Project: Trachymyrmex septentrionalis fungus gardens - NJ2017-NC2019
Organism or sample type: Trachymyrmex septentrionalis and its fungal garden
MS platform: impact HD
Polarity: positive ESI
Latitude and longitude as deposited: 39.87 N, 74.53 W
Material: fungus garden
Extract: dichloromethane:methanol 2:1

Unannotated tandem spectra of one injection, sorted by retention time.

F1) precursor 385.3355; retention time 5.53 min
83.0543 109
95.0568 77
96.0518 91
97.0360 92
97.0724 108
103.0219 94
109.0741 108
149.1095 112
268.2868 999
269.2903 199
292.2890 241
310.2999 588
311.2982 220
385.3360 170

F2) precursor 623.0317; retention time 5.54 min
289.9326 50
331.9443 83
351.9522 70
393.9637 166
413.9710 119
415.9674 102
455.9835 161
457.9779 53
475.9892 194
477.9851 344
540.0041 870
541.0079 75
558.0145 285
623.0322 999

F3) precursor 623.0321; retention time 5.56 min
289.9325 68
331.9453 113
351.9524 84
393.9633 216
413.9713 117
415.9674 129
455.9832 194
457.9780 61
475.9905 224
477.9852 381
540.0045 999
541.0060 109
558.0159 351
623.0315 999

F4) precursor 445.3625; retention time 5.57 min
95.0566 224
107.0577 252
121.0752 297
133.0771 208
145.0781 231
157.0808 178
175.0924 206
201.1085 178
269.1779 241
385.3029 178
409.3428 184
427.3488 468
443.3362 214
445.3636 999

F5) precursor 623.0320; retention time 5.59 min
331.9445 129
351.9509 78
393.9642 205
413.9722 141
415.9672 134
455.9833 172
475.9897 222
477.9846 343
540.0042 924
541.0068 106
545.2180 128
558.0146 307
605.2391 130
623.0310 999

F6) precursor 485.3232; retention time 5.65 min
137.1093 108
165.1057 277
193.1042 470
351.2975 91
369.3076 605
383.3224 125
411.3197 448
412.3257 127
439.3153 999
440.3175 405
469.3251 123
482.2939 201
483.3055 172
485.3221 843

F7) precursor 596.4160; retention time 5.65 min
184.0561 44
277.2023 15
505.2236 15
533.2180 63
534.2233 40
565.2447 22
578.4098 38
593.2393 297
593.3696 25
594.2410 185
594.3596 21
594.3919 21
594.4429 19
596.4171 999

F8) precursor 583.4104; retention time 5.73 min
109.0750 10
124.0136 9
137.0368 11
163.0290 42
163.0533 12
164.0128 38
184.0580 8
483.3661 10
558.0128 8
565.3970 10
566.3888 32
567.3874 12
581.3708 12
583.4100 999

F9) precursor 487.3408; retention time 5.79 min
285.1714 57
381.3090 71
423.3209 286
424.3249 96
441.3284 43
469.3271 999
470.3299 377
471.3326 60

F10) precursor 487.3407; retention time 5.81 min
137.1103 68
285.1727 56
381.3057 90
423.3191 301
424.3219 103
427.3148 56
469.3273 999
470.3312 359
471.3335 78
485.3173 43

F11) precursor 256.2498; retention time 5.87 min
88.0458 84
95.0557 22
102.0635 139
116.0787 31
130.0992 20
144.1151 17
172.1501 20
186.1654 18
200.1821 18
254.2343 17
256.2499 999

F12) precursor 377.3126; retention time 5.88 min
121.0757 82
123.0922 82
149.1085 97
157.0793 999
158.0851 95
159.0949 510
183.0964 89
197.1151 118
211.1299 75
225.1469 86
237.1479 98
251.1655 113
252.1730 148
377.3116 607

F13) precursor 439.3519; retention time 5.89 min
95.0563 174
109.0743 158
119.0594 140
121.0748 148
133.0773 170
135.0928 220
147.0937 206
149.1100 230
161.1114 142
189.1449 375
191.1609 597
203.1615 999
204.1646 200
205.1782 200

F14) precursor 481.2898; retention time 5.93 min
140.0486 21
168.0437 29
355.2169 445
356.2197 129
373.2246 19
383.3220 19
479.3088 122
481.2888 999

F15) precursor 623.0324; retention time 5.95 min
331.9446 120
393.9638 215
413.9713 138
415.9679 148
455.9827 185
475.9901 216
477.9860 358
538.2558 342
540.0044 928
541.0085 97
558.0157 309
565.2436 236
566.2498 127
623.0313 999

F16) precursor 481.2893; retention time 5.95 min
168.0454 41
355.2161 574
356.2195 123
357.2207 25
479.3092 93
481.2888 999

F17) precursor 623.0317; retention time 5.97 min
331.9444 97
351.9531 53
393.9629 167
413.9707 110
415.9667 116
455.9843 144
475.9900 170
477.9856 305
538.2559 133
540.0044 787
541.0087 84
558.0164 247
565.2434 81
623.0317 999

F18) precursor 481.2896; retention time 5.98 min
95.0561 24
112.0492 23
140.0470 174
153.0694 22
167.0480 24
168.0448 239
169.0491 29
184.0534 30
355.2155 487
356.2206 100
383.3238 24
478.3360 29
479.3176 107
481.2888 999

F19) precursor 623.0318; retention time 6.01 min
331.9432 98
351.9518 67
393.9651 172
413.9712 102
415.9676 118
455.9837 145
475.9883 184
477.9856 374
538.2551 85
540.0042 910
541.0074 85
558.0159 296
565.2435 70
623.0313 999

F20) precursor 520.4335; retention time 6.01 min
102.0269 213
163.0540 12
184.0520 12
221.0974 15
231.1220 22
467.3867 30
477.3303 108
478.3331 44
479.3135 26
495.3405 12
502.4222 31
517.3487 17
518.3677 21
520.4335 999

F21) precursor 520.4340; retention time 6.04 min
81.0389 13
102.0266 162
149.0486 14
163.0534 13
231.1206 13
245.1353 15
467.3863 28
477.3302 68
478.3366 34
479.3100 124
480.3197 41
517.3373 16
518.3533 22
520.4337 999

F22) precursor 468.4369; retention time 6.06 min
102.0635 108
123.0932 78
184.0531 51
311.2846 648
312.2888 163
328.3134 161
368.3447 999
369.3495 307
370.3508 50
453.3313 325
454.3326 92
465.3286 124
466.3319 72
468.4386 524

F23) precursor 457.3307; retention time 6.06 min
95.0567 82
121.0744 72
133.0763 100
135.0930 75
193.1037 144
369.3104 107
411.3179 117
421.3393 164
422.3436 73
423.3200 71
437.3357 219
439.3174 228
440.3226 78
455.3471 999

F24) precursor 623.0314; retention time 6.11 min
289.9335 58
331.9443 106
351.9513 69
393.9644 215
413.9705 103
415.9678 102
455.9823 171
457.9797 60
475.9890 171
477.9850 357
540.0035 899
541.0095 99
558.0151 285
623.0320 999

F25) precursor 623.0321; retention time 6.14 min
331.9437 105
351.9536 91
373.9566 60
393.9651 198
413.9724 134
415.9656 122
455.9838 168
457.9787 65
475.9893 201
477.9862 380
540.0040 957
541.0060 101
558.0145 326
623.0312 999

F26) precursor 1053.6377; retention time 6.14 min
593.2754 999
594.2783 418
595.2816 120

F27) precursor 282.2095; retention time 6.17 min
134.0724 777
135.0750 66
210.1115 79
211.1187 86
282.2094 999

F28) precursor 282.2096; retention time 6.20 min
134.0720 794
135.0760 92
210.1107 122
211.1172 150
212.1207 38
282.2091 999

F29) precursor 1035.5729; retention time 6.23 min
259.1552 309
260.1591 128
489.2095 185
561.2657 216
593.2744 546
594.2775 168
693.3640 134
732.4228 117
969.5746 352
970.5806 265
1002.5742 653
1003.5809 413
1004.5781 120
1035.5697 999

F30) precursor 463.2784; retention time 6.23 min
147.0940 17
355.2171 364
356.2189 105
461.3145 16
461.3517 16
463.2780 999

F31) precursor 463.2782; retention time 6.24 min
355.2157 341
356.2200 82
373.2262 18
463.2774 999

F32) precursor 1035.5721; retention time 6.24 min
184.0538 204
259.1556 410
260.1587 193
489.2022 160
561.2620 190
593.2741 421
594.2810 167
694.3673 227
936.5700 206
969.5717 458
970.5753 313
1002.5709 704
1003.5784 427
1035.5712 999

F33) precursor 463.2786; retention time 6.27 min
131.0229 18
168.0452 15
355.2155 333
356.2194 83
357.2245 18
373.2255 15
461.3575 14
463.2777 999

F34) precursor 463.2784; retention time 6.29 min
95.0566 19
119.0588 19
131.0216 18
135.0921 18
140.0469 38
168.0465 52
184.0546 16
355.2158 388
356.2198 97
357.2268 21
373.2276 16
461.3181 26
463.2778 999

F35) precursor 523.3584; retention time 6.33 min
123.0911 38
152.0476 39
208.0437 58
209.0640 66
211.0775 74
313.2611 41
481.3199 31
484.3719 51
520.3633 59
520.4293 153
521.3351 186
521.3813 118
521.4359 78
523.3571 999

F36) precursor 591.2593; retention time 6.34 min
109.0356 77
177.0338 84
184.0573 76
233.1014 73
460.2238 64
531.2399 226
532.2342 137
533.2516 576
534.2581 188
588.3504 77
588.4167 88
589.4039 204
589.4427 328
591.2582 999

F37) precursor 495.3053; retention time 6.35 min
355.2159 291
356.2210 66
373.2322 12
451.3098 24
493.3285 62
495.3044 999

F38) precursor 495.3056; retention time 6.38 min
184.0523 18
185.0211 22
355.2159 370
356.2177 79
357.2206 18
451.3148 45
492.3821 16
493.2905 52
493.3259 53
493.3820 21
495.3047 999

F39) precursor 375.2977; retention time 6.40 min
157.0789 548
195.0970 294
207.1003 154
209.1142 448
210.1199 152
221.1173 139
222.1229 151
223.1311 311
234.1252 211
235.1330 539
249.1496 843
250.1560 647
251.1641 496
375.2971 999

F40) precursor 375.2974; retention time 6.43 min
157.0795 511
195.0975 310
197.1141 178
208.1068 165
209.1145 452
211.1299 228
223.1328 333
234.1245 213
235.1317 637
236.1375 161
249.1501 970
250.1565 902
251.1649 549
375.2968 999

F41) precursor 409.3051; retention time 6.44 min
69.0362 548
95.0571 813
107.0594 920
121.0757 702
133.0766 947
157.0777 859
173.0758 999
175.0911 692
185.1130 656
191.0896 712
195.0972 721
389.3347 676
391.2882 712
409.3046 735

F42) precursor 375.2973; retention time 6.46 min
157.0784 454
195.0987 324
208.1053 241
209.1161 418
210.1209 180
211.1302 170
221.1154 244
223.1306 289
235.1332 749
236.1391 142
249.1485 750
250.1567 635
251.1645 463
375.2973 999

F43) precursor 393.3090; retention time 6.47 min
157.0793 549
195.0980 422
197.1132 195
208.1067 207
209.1161 438
223.1322 321
234.1260 231
235.1332 528
236.1398 200
249.1492 999
250.1564 687
251.1650 582
375.2969 821
376.2964 195

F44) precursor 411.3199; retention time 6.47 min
95.0560 889
107.0588 653
119.0593 591
133.0767 489
135.0926 912
145.0778 842
157.0814 502
159.0947 682
161.1107 607
173.0767 941
191.0900 833
395.3545 510
409.3102 445
411.3214 999

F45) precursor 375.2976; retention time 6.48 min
157.0793 999
159.0963 294
195.0995 261
207.0996 197
209.1138 457
221.1156 200
223.1327 234
234.1266 201
235.1325 562
236.1368 228
249.1506 649
250.1570 795
251.1640 370
375.2975 804

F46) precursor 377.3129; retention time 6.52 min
107.0576 113
142.0546 132
149.1097 180
157.0798 999
158.0836 146
159.0956 858
171.0977 103
183.0973 93
195.0992 68
197.1141 76
211.1311 94
251.1664 106
375.2945 117
377.3115 744

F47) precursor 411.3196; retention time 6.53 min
107.0596 340
121.0749 354
133.0756 277
143.0634 237
145.0769 281
149.1101 409
157.0786 399
159.0951 414
163.1278 270
173.1119 266
191.0869 376
393.3084 300
408.3557 224
411.3179 999

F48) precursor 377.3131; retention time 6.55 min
107.0578 100
142.0544 89
149.1107 83
157.0792 999
158.0827 118
159.0957 503
160.0984 73
171.0958 81
183.0964 92
197.1149 72
237.1472 84
251.1658 80
252.1699 104
377.3121 669

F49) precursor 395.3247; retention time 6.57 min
157.0800 586
183.0990 482
185.1129 566
197.1149 523
199.1310 632
209.1152 462
211.1315 999
213.1475 538
223.1322 439
225.1478 441
237.1480 366
251.1647 720
253.1808 660
377.3124 544

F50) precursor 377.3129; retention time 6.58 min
109.0738 63
142.0550 85
149.1112 118
155.0648 72
157.0791 999
158.0825 96
159.0951 385
160.0983 78
171.0963 93
211.1316 76
251.1633 89
252.1706 69
253.1796 62
377.3121 546

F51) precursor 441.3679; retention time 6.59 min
109.0741 32
121.0755 36
123.0912 32
135.0929 55
149.0735 80
177.1443 40
189.1445 46
191.1608 40
233.1748 59
235.1540 50
287.2251 122
288.2292 31
423.3550 37
441.3676 999

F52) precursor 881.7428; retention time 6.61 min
441.3679 999
442.3711 344
443.3730 59
451.3142 100
767.2922 43

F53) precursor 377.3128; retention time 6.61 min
149.1121 89
157.0794 999
158.0825 98
159.0954 573
160.0985 95
183.0976 88
195.0965 87
197.1151 91
209.1119 87
211.1337 98
235.1340 86
237.1473 79
251.1675 86
377.3121 702

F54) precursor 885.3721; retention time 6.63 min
119.0592 179
441.3681 999
442.3716 444
443.3748 92
649.2112 83
689.2452 107
690.2480 43
767.2914 196
768.2944 80
807.3234 131
808.3276 62
885.3729 338

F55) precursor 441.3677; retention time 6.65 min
95.0563 66
109.0737 58
121.0751 62
123.0909 55
135.0926 87
137.1088 62
149.0735 124
149.1094 53
189.1448 79
233.1745 96
235.1531 53
287.2248 180
439.3519 687
441.3669 999

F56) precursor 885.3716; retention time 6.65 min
119.0593 590
441.3680 384
442.3705 219
575.2647 172
649.2122 278
650.2192 97
689.2458 353
690.2498 137
767.2919 617
768.2964 223
769.2975 101
807.3255 427
808.3277 232
885.3726 999

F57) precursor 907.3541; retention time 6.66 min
121.0745 18
184.0529 22
439.3521 37
441.3652 32
455.3395 26
473.3572 62
485.3578 22
661.3069 24
903.5898 46
904.5724 36
904.6483 58
905.5768 61
905.6312 51
907.3530 999

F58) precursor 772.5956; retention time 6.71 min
184.0534 219
247.2283 133
257.2139 260
274.2408 317
275.2247 521
280.2516 191
292.2523 502
300.2785 999
301.2806 227
310.2643 150
574.5182 509
575.5211 205
592.5284 445
593.5315 165

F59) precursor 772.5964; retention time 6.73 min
257.2127 242
274.2407 348
275.2244 638
280.2512 175
282.2678 149
292.2518 583
293.2528 134
300.2784 999
301.2805 201
556.5058 138
574.5182 476
575.5216 202
592.5297 403
593.5322 157

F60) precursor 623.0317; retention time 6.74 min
289.9326 54
331.9441 71
351.9525 63
393.9650 174
413.9714 117
415.9681 109
455.9824 182
457.9815 49
475.9895 169
477.9851 325
540.0042 825
541.0064 83
558.0135 262
623.0316 999
